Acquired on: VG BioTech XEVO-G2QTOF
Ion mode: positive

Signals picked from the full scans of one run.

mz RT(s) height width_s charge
111.983 407 1.8e2 218 -
555.248 407 1.7e2 218 -
109.101 407 1.5e2 187 -
603.265 407 1.2e2 218 -
143.994 407 1.0e2 156 -
1211.474 407 9.1e1 218 -
110.018 438 1.0e3 311 -
540.279 438 3.9e2 373 -
206.101 438 2.4e2 280 -
147.042 438 1.9e2 467 -
381.162 438 1.8e2 342 -
428.196 438 1.6e2 373 -
602.285 438 1.2e2 280 -
589.261 438 1.1e2 311 -
399.189 469 1.1e3 342 -
556.372 469 1.3e2 187 -
207.060 469 1.2e2 249 -
280.095 500 4.2e2 436 -
613.281 500 3.1e2 280 1
185.023 500 2.5e2 218 -
98.510 500 1.6e2 529 -
176.965 500 1.2e2 218 -
676.337 500 1.2e2 249 -
557.347 500 1.0e2 467 -
570.235 500 6.5e1 280 -
163.990 531 2.7e2 311 -
283.095 531 2.2e2 218 -
170.098 531 2.2e2 156 -
442.155 531 1.8e2 218 -
176.972 531 1.5e2 156 -
1115.506 531 1.5e2 156 -
90.506 562 3.2e2 249 -
444.179 562 2.7e2 156 -
113.959 562 2.2e2 373 -
431.190 562 6.7e1 218 -
111.019 593 2.9e3 311 -
112.016 593 1.5e3 218 -
1164.445 593 5.0e2 280 -
493.235 593 4.4e2 436 -
112.516 593 2.5e2 311 -
